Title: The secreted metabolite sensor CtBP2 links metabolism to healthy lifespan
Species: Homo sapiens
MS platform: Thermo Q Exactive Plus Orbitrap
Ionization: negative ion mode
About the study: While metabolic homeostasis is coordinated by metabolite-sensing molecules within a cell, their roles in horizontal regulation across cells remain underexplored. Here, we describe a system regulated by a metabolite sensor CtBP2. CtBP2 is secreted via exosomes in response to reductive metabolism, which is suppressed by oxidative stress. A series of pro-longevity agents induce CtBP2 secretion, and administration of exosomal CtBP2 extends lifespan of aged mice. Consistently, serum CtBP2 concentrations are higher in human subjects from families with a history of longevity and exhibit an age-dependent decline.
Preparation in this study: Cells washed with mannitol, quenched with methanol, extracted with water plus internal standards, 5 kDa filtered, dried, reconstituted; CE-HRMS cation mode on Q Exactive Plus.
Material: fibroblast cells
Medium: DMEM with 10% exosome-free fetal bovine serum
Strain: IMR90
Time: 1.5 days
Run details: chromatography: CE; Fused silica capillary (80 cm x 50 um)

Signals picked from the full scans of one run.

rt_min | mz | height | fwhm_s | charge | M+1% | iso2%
7.32 | 433.942 | 2.1e4 | 4 | - | - | -
7.32 | 531.919 | 1.9e4 | 5 | - | - | -
7.32 | 574.961 | 1.7e4 | 3 | - | - | -
7.32 | 76.970 | 1.4e4 | 4 | - | - | -
7.32 | 476.984 | 1.4e4 | 3 | - | - | -
7.32 | 231.044 | 1.2e4 | 3 | - | - | -
7.32 | 259.970 | 4.9e3 | 4 | - | - | -
7.32 | 368.063 | 4.7e3 | 4 | - | - | -
7.33 | 75.562 | 1.8e4 | 9 | - | - | -
7.34 | 629.896 | 1.2e4 | 5 | - | - | -
7.34 | 727.873 | 6.8e3 | 5 | - | - | -
7.35 | 236.903 | 1.1e4 | 9 | - | - | -
7.35 | 96.960 | 7.8e3 | 3 | - | - | -
7.36 | 94.981 | 4.5e4 | 8 | - | - | -
7.36 | 432.856 | 7.9e3 | 7 | - | - | -
7.37 | 190.072 | 2.9e4 | 3 | 1 | 9 | -
7.37 | 76.970 | 1.7e4 | 2 | - | - | -
7.37 | 423.161 | 5.1e3 | 7 | - | - | -
7.38 | 253.050 | 1.7e4 | 3 | 1 | 9 | -
7.38 | 155.002 | 1.5e4 | 74 | - | - | -
7.38 | 151.040 | 1.1e4 | 4 | 1 | 13 | -
7.38 | 288.049 | 1.0e4 | 3 | - | - | -
7.38 | 412.882 | 5.9e3 | 12 | - | - | -
7.39 | 194.946 | 2.3e5 | 26 | - | - | -
7.39 | 292.923 | 1.2e5 | 25 | - | - | -
7.39 | 203.067 | 1.7e4 | 4 | - | - | -
7.39 | 216.928 | 8.5e3 | 15 | - | - | -
7.39 | 98.974 | 8.2e3 | 22 | - | - | -
7.39 | 414.845 | 6.0e3 | 7 | - | - | -
7.39 | 301.044 | 5.0e3 | 4 | - | - | -
7.40 | 108.996 | 3.6e4 | 5 | - | - | -
7.40 | 334.879 | 1.4e4 | 7 | - | - | -
7.40 | 158.925 | 9.0e3 | 25 | - | - | -
7.40 | 99.009 | 8.8e3 | 4 | - | - | -
7.40 | 254.913 | 7.7e3 | 20 | - | - | -
7.40 | 352.890 | 6.1e3 | 7 | - | - | -
7.41 | 176.936 | 3.3e4 | 5 | - | - | -
7.41 | 191.056 | 3.2e4 | 3 | 1 | 7 | -
7.41 | 610.799 | 2.3e4 | 7 | 1 | 5 | -
7.41 | 512.822 | 1.9e4 | 7 | - | - | -
7.41 | 187.072 | 1.0e4 | 3 | 1 | 10 | -
7.41 | 289.033 | 1.0e4 | 3 | - | - | -
7.41 | 193.035 | 9.2e3 | 4 | - | - | -
7.41 | 390.900 | 5.2e4 | 12 | - | - | -
7.41 | 488.877 | 2.4e4 | 10 | - | - | -
7.41 | 76.970 | 1.8e4 | 4 | - | - | -
7.41 | 586.854 | 1.3e4 | 7 | - | - | -
7.41 | 96.960 | 8.2e3 | 3 | - | - | -
7.42 | 288.031 | 9.2e3 | 3 | - | - | -
7.42 | 207.012 | 4.9e3 | 25 | - | - | -
7.43 | 190.054 | 6.9e4 | 4 | - | - | -
7.43 | 348.031 | 1.3e4 | 4 | 1 | 13 | -
7.43 | 96.968 | 5.5e3 | 13 | - | - | -
7.44 | 195.051 | 1.1e5 | 7 | 1 | 6 | 2
7.44 | 250.054 | 1.0e5 | 3 | 1 | 14 | 4
7.44 | 399.095 | 4.0e4 | 4 | 1 | 12 | -
7.44 | 293.028 | 2.9e4 | 7 | - | - | -
7.44 | 398.098 | 1.1e4 | 3 | - | - | -
7.44 | 391.004 | 9.3e3 | 7 | - | - | -
7.45 | 446.112 | 1.2e4 | 3 | 1 | 15 | -
7.45 | 406.075 | 7.5e3 | 5 | - | - | -
7.45 | 134.047 | 7.3e3 | 3 | - | - | -
7.45 | 871.077 | 6.7e3 | 3 | 1 | 20 | -
7.46 | 664.117 | 2.9e5 | 4 | 1 | 23 | 5
7.46 | 762.095 | 6.7e4 | 4 | 1 | 24 | 7
7.46 | 860.072 | 1.4e4 | 4 | 1 | 24 | 10
7.46 | 629.134 | 1.3e4 | 4 | 1 | 29 | -
7.46 | 73.793 | 1.2e4 | 4 | - | - | -
7.46 | 958.049 | 8.4e3 | 4 | 1 | 27 | -
7.46 | 529.062 | 8.2e3 | 4 | 1 | 14 | -
7.47 | 613.139 | 1.9e5 | 4 | 1 | 22 | 5
7.47 | 331.555 | 1.6e5 | 4 | 2 | 24 | -
7.47 | 157.123 | 9.4e4 | 4 | 1 | 9 | -
7.47 | 711.116 | 4.9e4 | 4 | 1 | 23 | 7
7.47 | 322.044 | 2.2e4 | 4 | 1 | 17 | -
7.47 | 308.098 | 1.7e4 | 5 | 1 | 17 | -
7.47 | 76.970 | 1.6e4 | 4 | - | - | -
7.47 | 809.093 | 1.4e4 | 4 | 1 | 23 | -
7.47 | 154.947 | 4.8e3 | 17 | - | - | -
7.47 | 290.088 | 1.7e4 | 4 | 1 | 12 | -
7.47 | 151.026 | 6.4e3 | 4 | - | - | -
7.48 | 907.071 | 5.1e3 | 4 | 1 | 25 | -
7.48 | 121.029 | 4.9e3 | 6 | - | - | -
7.49 | 108.996 | 3.3e4 | 3 | - | - | -
7.49 | 154.947 | 4.8e3 | 26 | - | - | -
7.50 | 160.061 | 1.6e5 | 2 | 1 | 6 | 1
7.50 | 94.981 | 4.5e4 | 11 | - | - | -
7.51 | 258.038 | 4.1e4 | 3 | 1 | 8 | -
7.51 | 356.015 | 5.8e3 | 3 | - | - | -
7.51 | 177.092 | 5.7e3 | 3 | - | - | -
7.52 | 319.584 | 7.2e3 | 5 | 2 | 38 | -
7.52 | 219.062 | 6.7e3 | 4 | - | - | -
7.52 | 640.175 | 6.7e3 | 4 | 1 | 31 | -
7.52 | 192.066 | 6.6e3 | 3 | - | - | -
7.52 | 290.010 | 6.0e3 | 3 | - | - | -
7.53 | 108.996 | 3.2e4 | 2 | - | - | -
7.53 | 905.075 | 2.1e4 | 7 | - | - | -
7.53 | 143.108 | 9.0e3 | 4 | - | - | -
7.53 | 305.057 | 6.9e3 | 5 | - | - | -
7.54 | 193.035 | 5.6e3 | 5 | - | - | -
7.55 | 185.022 | 6.5e3 | 4 | - | - | -
7.55 | 702.046 | 6.0e3 | 5 | - | - | -
7.56 | 807.599 | 1.7e4 | 4 | 2 | 138 | -
7.56 | 712.119 | 9.0e3 | 5 | - | - | -
7.56 | 294.035 | 7.5e3 | 3 | - | - | -
7.56 | 731.103 | 7.3e3 | 5 | - | - | -
7.56 | 954.065 | 5.8e3 | 6 | - | - | -
7.56 | 555.993 | 5.6e3 | 10 | - | - | -
7.57 | 78.959 | 3.3e5 | 3 | - | - | -
7.57 | 306.066 | 2.2e5 | 4 | 2 | 22 | -
7.57 | 807.098 | 8.3e4 | 6 | 1 | 28 | 6
7.57 | 682.014 | 7.0e4 | 4 | 1 | 12 | -
7.57 | 272.088 | 6.7e4 | 4 | 1 | 13 | -
7.57 | 709.622 | 5.7e4 | 3 | 1 | 23 | -
7.57 | 604.069 | 5.5e4 | 4 | 1 | 16 | -
7.57 | 304.061 | 5.4e4 | 4 | 1 | 23 | 7
7.57 | 338.048 | 5.3e4 | 4 | 1 | 9 | 9
7.57 | 306.076 | 4.6e4 | 5 | 1 | 16 | 9
7.57 | 660.132 | 4.5e4 | 3 | 2 | 52 | -
7.57 | 966.211 | 4.3e4 | 3 | 2 | 59 | -
7.57 | 354.057 | 3.9e4 | 4 | 1 | 6 | -
7.57 | 917.221 | 3.5e4 | 3 | 2 | 99 | -
7.57 | 301.531 | 3.2e4 | 4 | 2 | 24 | -
7.57 | 614.143 | 3.2e4 | 5 | 1 | 22 | -
7.57 | 1015.198 | 2.2e4 | 3 | 2 | 85 | -
7.57 | 181.050 | 1.9e4 | 4 | - | - | -
7.57 | 296.063 | 1.2e4 | 5 | 2 | 37 | -
7.57 | 856.087 | 1.0e4 | 6 | 2 | 75 | -
7.57 | 354.559 | 6.9e3 | 5 | 2 | 35 | -
7.57 | 705.583 | 6.5e3 | 2 | 2 | 65 | -
7.57 | 128.035 | 6.0e3 | 7 | - | - | -
7.57 | 671.123 | 6.0e3 | 3 | 2 | 56 | -
7.57 | 76.268 | 5.8e3 | 4 | - | - | -
7.57 | 946.500 | 5.6e3 | 3 | - | - | -
7.57 | 316.059 | 5.5e3 | 4 | - | - | -
7.57 | 880.514 | 5.3e3 | 3 | - | - | -
7.57 | 978.825 | 4.8e3 | 3 | - | - | -
7.58 | 293.534 | 8.2e4 | 4 | 1 | 6 | -
7.58 | 758.110 | 5.9e4 | 4 | 2 | 51 | -
7.58 | 633.126 | 2.1e4 | 4 | 1 | 16 | -
7.58 | 203.043 | 9.5e3 | 3 | - | - | -
7.58 | 697.586 | 8.5e3 | 3 | 2 | 55 | -
7.58 | 254.078 | 7.4e3 | 4 | - | - | -
7.58 | 905.685 | 7.0e3 | 3 | 2 | 72 | -
7.58 | 720.111 | 6.3e3 | 3 | 2 | 51 | -
7.58 | 746.574 | 6.1e3 | 4 | 2 | 76 | -
7.58 | 307.064 | 4.7e3 | 4 | - | - | -
7.59 | 588.074 | 1.3e5 | 4 | 1 | 15 | 5
7.59 | 192.033 | 2.0e4 | 4 | - | - | -
7.59 | 686.051 | 1.9e4 | 4 | 1 | 20 | -
7.59 | 648.598 | 6.9e3 | 3 | - | - | -
7.60 | 108.996 | 3.6e4 | 6 | - | - | -
7.60 | 468.129 | 1.3e4 | 4 | - | - | -
7.60 | 566.106 | 4.8e3 | 4 | - | - | -
7.60 | 260.023 | 1.8e4 | 4 | - | - | -
7.60 | 696.975 | 6.3e3 | 4 | - | - | -
7.60 | 386.095 | 6.1e3 | 6 | - | - | -
7.60 | 784.028 | 6.0e3 | 3 | - | - | -
7.60 | 1003.053 | 5.0e3 | 7 | - | - | -
7.62 | 292.923 | 1.1e5 | 4 | - | - | -
7.62 | 75.561 | 1.4e4 | 3 | - | - | -
7.62 | 173.057 | 7.0e3 | 4 | - | - | -
7.62 | 254.913 | 5.1e3 | 4 | - | - | -
7.63 | 390.900 | 5.0e4 | 4 | - | - | -
7.63 | 94.981 | 4.4e4 | 5 | - | - | -
7.63 | 488.877 | 1.8e4 | 4 | - | - | -
7.63 | 610.799 | 1.7e4 | 3 | - | - | -
7.63 | 334.879 | 1.2e4 | 3 | - | - | -
7.63 | 236.902 | 9.7e3 | 4 | - | - | -
7.63 | 216.928 | 7.0e3 | 5 | - | - | -
7.64 | 512.822 | 1.8e4 | 3 | - | - | -
7.64 | 586.854 | 1.2e4 | 4 | - | - | -
7.64 | 432.856 | 7.2e3 | 3 | - | - | -
7.64 | 412.882 | 5.2e3 | 5 | - | - | -
7.64 | 414.845 | 5.2e3 | 3 | - | - | -
7.65 | 158.925 | 7.7e3 | 6 | - | - | -
7.65 | 207.012 | 4.7e3 | 4 | - | - | -
7.66 | 143.108 | 2.2e4 | 4 | - | - | -
7.66 | 176.056 | 1.7e4 | 4 | - | - | -
7.66 | 997.982 | 1.1e4 | 3 | - | - | -
7.67 | 160.061 | 1.9e4 | 2 | 1 | 16 | -
7.69 | 78.230 | 1.7e4 | 3 | - | - | -
7.70 | 824.009 | 4.8e3 | 6 | - | - | -
7.71 | 494.046 | 2.8e5 | 3 | 1 | 16 | 3
7.71 | 111.020 | 1.8e4 | 3 | - | - | -
7.71 | 192.033 | 1.3e4 | 4 | - | - | -
7.71 | 1007.592 | 1.3e4 | 3 | 2 | 85 | -
7.71 | 151.520 | 9.7e3 | 4 | - | - | -
7.72 | 802.028 | 9.9e4 | 6 | 1 | 21 | 10
7.72 | 323.028 | 3.3e4 | 4 | - | - | -
7.72 | 282.038 | 3.1e4 | 4 | 1 | 12 | -
7.72 | 628.056 | 2.6e4 | 4 | 1 | 23 | -
7.72 | 350.527 | 1.9e4 | 5 | 2 | 24 | -
7.72 | 726.032 | 1.5e4 | 6 | 1 | 17 | -
7.72 | 75.635 | 9.0e3 | 4 | - | - | -
7.72 | 644.030 | 6.1e3 | 4 | - | - | -
7.72 | 392.138 | 5.2e3 | 3 | - | - | -
7.72 | 402.994 | 5.1e3 | 3 | - | - | -
7.73 | 900.005 | 1.8e4 | 7 | 1 | 33 | -
7.73 | 293.070 | 1.3e4 | 4 | - | - | -
